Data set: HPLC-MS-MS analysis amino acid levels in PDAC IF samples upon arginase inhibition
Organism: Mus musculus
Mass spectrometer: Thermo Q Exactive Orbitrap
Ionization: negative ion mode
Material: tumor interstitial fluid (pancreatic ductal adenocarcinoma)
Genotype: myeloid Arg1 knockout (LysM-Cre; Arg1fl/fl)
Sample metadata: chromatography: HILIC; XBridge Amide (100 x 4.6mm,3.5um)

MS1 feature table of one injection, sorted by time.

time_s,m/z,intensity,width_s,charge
505,199.0224,1.3e5,10,-
505,108.9019,5.3e4,16,-
505,236.9779,5.1e4,7,-
505,174.9781,3.4e4,5,-
506,180.0878,1.2e5,21,-
506,291.0357,6.4e4,11,-
506,134.8658,5.7e4,10,-
506,116.0254,4.1e4,33,-
506,127.8974,3.9e4,20,-
506,353.1567,3.8e4,10,-
506,132.0915,2.7e4,8,-
506,157.0057,2.7e4,16,-
506,257.0280,2.6e4,6,-
506,106.0409,2.0e4,14,-
508,208.9858,3.0e5,11,-
508,288.0759,2.7e5,13,1
508,309.0463,2.4e5,8,-
508,257.0431,9.5e4,14,-
508,105.0456,8.2e4,10,-
508,156.9978,8.1e4,21,-
508,136.9912,7.6e4,32,-
508,116.7560,7.3e4,6,-
508,190.0156,6.5e4,6,-
508,64.9702,4.7e4,8,-
508,205.9898,4.6e4,10,-
508,136.8630,4.6e4,6,-
508,117.2833,4.1e4,7,-
508,125.0008,4.0e4,29,-
508,145.0618,3.1e4,10,-
508,138.0197,3.0e4,13,-
508,73.0462,2.8e4,7,-
509,173.0931,3.0e5,11,-
509,116.9855,2.6e5,13,-
509,117.0555,1.4e5,29,-
509,132.8679,1.1e5,9,-
509,125.9000,9.9e4,11,-
509,134.8650,5.5e4,14,-
509,116.4316,4.8e4,10,-
509,148.0618,3.2e4,20,-
511,146.0822,5.0e5,11,1
511,170.0435,3.0e5,11,-
511,186.0174,2.5e5,11,-
511,63.9623,1.4e5,11,-
511,210.9828,1.1e5,10,-
511,268.1036,6.1e4,10,-
511,138.9876,3.1e4,10,-
511,145.0870,3.0e4,14,-
511,130.9986,2.7e4,9,-
511,236.0046,2.6e4,6,-
511,199.0013,2.1e4,6,-
512,96.9696,2.6e5,13,-
512,310.1256,8.2e4,9,-
512,134.8947,5.5e4,11,-
512,253.0499,5.3e4,13,-
512,130.9572,4.9e4,19,-
512,206.1033,4.7e4,10,-
512,100.0404,4.3e4,42,-
512,246.0295,3.8e4,9,-
512,223.9967,3.4e4,11,-
512,288.0511,3.3e4,10,-
512,200.0199,2.9e4,13,-
514,89.0221,4.0e5,23,-
514,298.1145,3.9e5,4,-
514,228.0391,3.0e5,10,-
514,89.0471,2.1e5,44,-
514,303.1249,1.5e5,6,-
514,291.1675,1.5e5,7,-
514,166.0389,1.4e5,10,-
514,283.1135,1.3e5,7,-
514,122.0249,1.2e5,39,-
514,188.0206,1.1e5,9,-
514,365.1358,1.1e5,10,-
514,299.0879,1.0e5,7,-
514,196.0746,9.8e4,10,-
514,98.9667,8.9e4,14,-
514,131.0592,8.6e4,13,-
514,203.9947,7.0e4,7,-
514,184.0283,6.9e4,9,-
514,91.0442,6.4e4,13,-
514,91.0506,3.4e4,31,-
514,61.0187,3.0e4,16,-
515,212.0653,3.7e5,10,-
515,72.9932,2.4e5,6,-
515,177.0405,1.9e5,23,-
515,261.1315,1.8e5,7,-
515,166.0146,1.3e5,14,-
515,160.0251,7.4e4,6,-
515,169.8773,7.2e4,14,-
515,167.8775,5.7e4,14,-
515,116.9346,4.8e4,33,-
515,86.0252,2.7e4,17,-
515,288.1200,2.4e4,7,-
517,88.0441,1.5e5,11,-
517,89.0374,1.5e5,13,-
517,88.0181,1.2e5,14,-
517,216.0278,4.1e4,10,-
517,205.0645,3.3e4,7,-
517,171.0775,2.6e4,9,-
518,345.1436,1.5e5,8,-
518,414.0940,1.4e5,13,-
518,200.0539,6.5e4,11,-
518,195.0872,6.4e4,69,-
518,125.9002,6.2e4,27,-
518,221.0385,2.4e4,5,-
519,302.1010,4.6e5,11,1
519,132.9976,2.8e5,8,-
519,375.1542,2.8e5,8,-
519,346.1274,1.8e5,13,-
519,122.0582,1.8e5,14,-
519,380.1647,1.1e5,10,-
519,89.0352,8.9e4,7,-
519,315.0714,6.1e4,6,-
519,122.0645,6.1e4,13,-
519,79.0311,3.5e4,7,-
519,119.0481,3.4e4,13,-
521,116.0465,2.8e5,6,-
521,170.0526,1.9e5,11,-
521,72.0091,1.5e5,13,-
521,398.1199,1.5e5,13,-
521,164.0388,1.2e5,11,-
521,128.0294,8.8e4,11,-
521,390.1172,8.2e4,8,-
521,114.9988,7.4e4,13,-
521,326.1104,4.3e4,24,-
521,121.0138,3.0e4,16,-
521,287.0859,2.9e4,8,-
521,128.9797,2.6e4,13,-
522,275.0214,5.4e5,11,1
522,72.9932,4.9e5,10,-
522,147.0431,3.8e5,11,-
522,168.0278,3.4e5,10,-
522,228.0488,3.0e5,11,-
522,331.0550,2.0e5,10,-
522,151.0563,1.9e5,11,-
522,134.0491,1.7e5,9,-
522,184.0017,1.6e5,10,-
522,409.1630,1.5e5,7,-
522,244.0228,1.3e5,13,-
522,274.0252,1.3e5,13,-
522,293.0988,8.7e4,7,-
522,441.1048,8.0e4,9,-
522,425.1309,7.1e4,9,-
522,75.0130,6.4e4,14,-
522,267.0722,5.9e4,14,-
522,260.0581,5.9e4,11,-
522,121.0822,3.9e4,60,-
522,299.1010,3.4e4,10,-
522,78.9580,3.3e4,7,-
522,189.0881,3.1e4,11,-
524,315.0810,2.0e5,10,1
524,308.9920,1.2e5,11,-
524,337.0587,1.2e5,13,-
524,132.6959,9.8e4,20,-
524,74.0220,7.7e4,13,-
524,107.0665,7.6e4,13,-
524,282.2520,5.5e4,59,-
524,244.0137,5.5e4,10,-
524,329.0723,4.4e4,6,-
524,204.0045,4.4e4,10,-
524,125.0657,4.1e4,16,-
524,190.0938,2.9e4,35,-
525,133.0553,5.5e5,14,-
525,133.0210,4.5e5,27,-
525,133.0061,2.5e5,21,-
525,133.3344,2.3e5,11,-
525,133.0028,1.8e5,10,-
525,132.6942,1.8e5,11,-
525,331.1279,1.5e5,9,-
525,146.4142,1.1e5,7,-
525,133.7321,9.6e4,13,-
525,145.6778,8.9e4,6,-
525,89.1999,8.4e4,16,-
525,159.0107,5.5e4,19,-
525,145.2265,5.1e4,10,-
525,129.0324,4.0e4,23,-
525,242.0630,3.6e4,13,-
525,89.4174,2.9e4,40,-
525,85.0047,2.6e4,42,-
527,116.0465,3.7e5,10,-
527,402.1652,2.9e5,10,-
527,133.0257,1.7e5,23,-
527,145.0536,1.5e5,12,-
527,314.0972,9.4e4,7,-
527,74.0419,8.7e4,17,-
527,114.9996,7.4e4,9,-
527,301.0654,7.1e4,7,-
527,144.0455,5.9e4,33,-
527,114.9968,4.5e4,20,-
527,115.0371,3.9e4,27,-
528,193.0354,4.1e5,10,-
528,389.1335,3.5e5,7,-
528,133.0225,2.7e5,23,-
528,133.0042,2.6e5,13,-
528,110.9852,1.9e5,25,-
528,156.0278,1.9e5,13,-
528,471.1515,1.2e5,7,-
528,112.0404,1.0e5,88,-
528,317.0393,8.9e4,6,-
528,132.3019,8.4e4,23,-
528,82.0301,8.4e4,25,-
